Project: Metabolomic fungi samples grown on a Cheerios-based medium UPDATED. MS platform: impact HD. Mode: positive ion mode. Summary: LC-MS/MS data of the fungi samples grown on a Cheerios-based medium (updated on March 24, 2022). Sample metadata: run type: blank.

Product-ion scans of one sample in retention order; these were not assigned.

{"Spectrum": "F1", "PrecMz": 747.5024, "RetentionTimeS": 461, "mz": [747.502,745.541,744.540,688.484,687.480,575.357,269.102,251.091,233.081,205.085], "h": [100,11,20,9,17,5,33,23,8,5]}

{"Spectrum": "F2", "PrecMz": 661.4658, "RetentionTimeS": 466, "mz": [661.465,659.505,658.501,601.443,550.344,549.340,489.320,225.076,207.066,179.070], "h": [100,6,14,10,5,12,5,17,4,4]}

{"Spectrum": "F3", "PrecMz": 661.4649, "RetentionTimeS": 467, "mz": [661.465,659.506,658.502,602.447,601.443,549.339,489.318,226.079,225.075,207.066], "h": [100,8,13,8,17,11,10,5,34,7]}

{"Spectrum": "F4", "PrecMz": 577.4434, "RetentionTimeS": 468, "mz": [577.445,575.413,329.161,237.106,197.077,195.096,177.089,123.078,123.042,122.096], "h": [38,100,12,10,10,15,8,9,19,18]}

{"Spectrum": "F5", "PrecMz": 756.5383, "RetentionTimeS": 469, "mz": [756.539,697.522,696.518,644.415,584.391,321.151,320.150,302.139,274.143,256.133], "h": [100,6,12,9,8,5,22,4,4,4]}

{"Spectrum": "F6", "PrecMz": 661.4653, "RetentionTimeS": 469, "mz": [661.465,659.505,658.502,601.446,549.338,546.376,489.318,225.075,207.064,123.042], "h": [100,17,26,17,10,6,12,38,8,6]}

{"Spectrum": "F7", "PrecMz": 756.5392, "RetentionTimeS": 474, "mz": [756.539,644.416,399.200,397.181,255.121,237.110,209.079,181.082,137.056,123.041], "h": [100,10,12,12,13,16,15,11,16,20]}

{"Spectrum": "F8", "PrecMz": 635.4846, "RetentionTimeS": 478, "mz": [635.486,633.455,353.227,329.156,255.121,209.081,197.077,183.062,123.040,122.095], "h": [100,12,5,11,5,5,5,4,10,5]}

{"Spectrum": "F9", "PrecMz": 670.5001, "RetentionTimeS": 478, "mz": [670.502,559.376,558.375,446.252,329.156,255.120,195.097,137.056,123.041,122.095], "h": [100,8,21,14,9,10,9,10,11,13]}

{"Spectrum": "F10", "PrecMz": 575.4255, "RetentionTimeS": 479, "mz": [573.415,572.508,329.156,313.162,255.120,197.078,195.098,181.083,123.041,122.096], "h": [81,74,100,73,98,74,73,88,77,76]}

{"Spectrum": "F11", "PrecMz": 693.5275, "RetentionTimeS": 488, "mz": [693.528,411.272,385.184,255.120,237.109,197.077,181.081,137.058,123.038,122.096], "h": [100,4,2,3,1,1,2,1,2,2]}

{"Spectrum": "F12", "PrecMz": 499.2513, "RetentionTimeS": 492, "mz": [255.121,237.109,223.094,209.079,197.079,195.098,181.085,137.058,123.042,122.096], "h": [57,49,42,33,36,42,41,56,100,39]}

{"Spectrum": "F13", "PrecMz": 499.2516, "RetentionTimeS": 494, "mz": [295.151,255.123,237.110,221.114,195.099,193.083,183.062,181.084,179.105,123.041], "h": [54,54,52,37,61,37,34,95,38,100]}

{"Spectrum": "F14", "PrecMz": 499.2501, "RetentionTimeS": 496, "mz": [255.119,253.105,251.124,237.110,209.078,197.078,195.098,181.085,179.069,123.041], "h": [53,53,47,72,62,48,72,75,54,100]}

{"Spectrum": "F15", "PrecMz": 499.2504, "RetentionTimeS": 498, "mz": [267.117,255.120,237.110,209.075,197.077,195.098,181.082,179.068,123.041,122.095], "h": [33,45,56,39,33,56,51,34,100,44]}

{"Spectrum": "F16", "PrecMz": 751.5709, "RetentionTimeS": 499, "mz": [751.569,469.313,387.198,369.187,255.120,237.111,209.083,193.080,123.042,122.097], "h": [100,3,1,1,1,1,1,1,2,1]}

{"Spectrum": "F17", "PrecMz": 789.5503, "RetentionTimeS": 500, "mz": [789.551,730.532,729.525,427.231,297.094,279.086,255.121,233.080,137.057,123.040], "h": [100,6,11,7,13,19,7,8,7,11]}

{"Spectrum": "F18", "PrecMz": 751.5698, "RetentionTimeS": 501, "mz": [751.569,385.184,255.121,237.108,209.076,197.078,193.085,181.083,137.057,123.042], "h": [100,3,5,4,3,3,3,3,3,5]}

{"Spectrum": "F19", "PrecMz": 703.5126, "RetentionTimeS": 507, "mz": [703.513,592.389,591.388,479.264,387.198,329.158,255.121,223.093,197.079,123.041], "h": [100,7,14,3,3,4,3,3,4,5]}

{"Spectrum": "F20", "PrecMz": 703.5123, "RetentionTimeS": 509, "mz": [703.512,592.393,591.390,462.286,341.157,329.157,286.144,255.120,181.082,123.041], "h": [100,5,16,4,5,6,6,5,4,6]}

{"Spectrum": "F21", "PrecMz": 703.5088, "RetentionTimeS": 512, "mz": [703.510,591.387,387.200,385.181,341.155,329.159,255.118,209.075,137.056,123.042], "h": [100,21,22,22,21,32,22,26,25,34]}

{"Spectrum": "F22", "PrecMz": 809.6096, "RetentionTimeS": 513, "mz": [809.609,381.193,311.146,255.118,237.109,211.091,209.078,197.077,195.097,123.041], "h": [100,2,2,2,2,2,3,2,2,4]}

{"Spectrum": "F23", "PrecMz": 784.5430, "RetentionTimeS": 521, "mz": [425.213,385.183,295.151,255.119,237.109,209.079,137.056,123.098,123.041,122.096], "h": [11,8,8,10,8,8,9,10,14,100]}

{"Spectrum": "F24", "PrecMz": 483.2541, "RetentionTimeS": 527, "mz": [483.260,351.180,255.120,237.111,223.093,181.082,179.104,137.056,123.041,122.094], "h": [49,52,73,78,51,63,52,60,100,97]}

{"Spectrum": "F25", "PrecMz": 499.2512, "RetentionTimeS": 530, "mz": [499.246,255.119,237.110,209.079,195.099,181.083,179.070,137.057,123.041,122.096], "h": [27,37,39,43,41,41,30,48,100,30]}

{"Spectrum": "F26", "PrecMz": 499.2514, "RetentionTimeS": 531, "mz": [255.120,239.130,237.112,223.093,209.076,195.100,181.084,179.064,123.041,122.096], "h": [47,31,47,31,37,43,59,34,100,42]}

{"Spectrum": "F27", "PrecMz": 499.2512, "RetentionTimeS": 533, "mz": [295.148,255.120,253.106,237.110,223.093,197.077,195.097,181.084,123.042,122.095], "h": [55,58,45,68,58,45,52,83,100,51]}

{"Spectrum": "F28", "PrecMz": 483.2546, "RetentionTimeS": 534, "mz": [295.150,293.133,255.118,251.126,237.109,209.077,181.082,137.057,123.041,122.097], "h": [55,46,43,44,83,49,84,43,100,96]}

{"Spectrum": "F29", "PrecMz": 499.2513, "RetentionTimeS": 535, "mz": [255.121,253.103,237.112,197.076,195.100,193.084,181.084,179.104,137.056,123.042], "h": [79,40,74,39,59,46,62,40,49,100]}

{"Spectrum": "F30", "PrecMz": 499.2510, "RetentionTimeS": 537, "mz": [295.152,255.120,237.108,197.078,195.099,193.084,181.083,137.056,123.041,122.095], "h": [36,45,35,34,47,33,84,50,100,33]}

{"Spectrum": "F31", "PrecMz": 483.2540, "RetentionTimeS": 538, "mz": [351.178,251.123,237.109,209.077,195.099,183.062,181.082,137.056,123.042,122.095], "h": [40,44,55,59,49,38,46,41,100,69]}

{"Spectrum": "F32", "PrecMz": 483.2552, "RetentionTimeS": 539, "mz": [351.177,295.151,237.110,209.079,193.083,181.083,179.067,137.056,123.041,122.095], "h": [40,46,65,51,48,53,40,65,90,100]}

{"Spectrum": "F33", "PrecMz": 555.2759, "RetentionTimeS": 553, "mz": [311.144,295.151,255.118,251.126,237.111,209.079,195.099,181.083,137.057,123.041], "h": [50,44,39,38,38,49,50,100,41,86]}

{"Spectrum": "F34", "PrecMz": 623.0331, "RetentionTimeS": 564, "mz": [623.031,558.017,541.009,540.006,477.989,475.992,455.992,413.974,393.971,351.961], "h": [100,24,12,82,25,16,14,15,17,8]}

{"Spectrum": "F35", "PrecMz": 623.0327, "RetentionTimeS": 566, "mz": [623.032,558.017,540.006,477.990,475.996,455.985,415.972,413.978,393.972,331.956], "h": [100,24,73,22,16,13,12,10,12,7]}

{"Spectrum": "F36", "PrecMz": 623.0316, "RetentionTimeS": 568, "mz": [623.033,558.016,541.010,540.006,477.990,475.994,455.986,415.972,393.970,331.954], "h": [100,21,9,75,31,13,14,11,15,7]}

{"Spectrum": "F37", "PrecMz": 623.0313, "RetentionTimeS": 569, "mz": [623.032,558.017,541.008,540.005,477.989,475.993,455.986,415.971,413.977,393.971], "h": [100,21,8,77,25,15,14,8,9,15]}

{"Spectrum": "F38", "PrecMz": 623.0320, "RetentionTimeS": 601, "mz": [623.034,558.016,541.010,540.005,477.990,475.995,455.987,415.972,413.976,393.970], "h": [100,31,9,95,34,19,20,11,15,16]}

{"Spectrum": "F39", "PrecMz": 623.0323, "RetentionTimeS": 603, "mz": [623.032,558.015,541.009,540.005,477.989,475.992,455.987,415.971,413.975,393.971], "h": [100,26,10,78,32,14,12,11,10,12]}
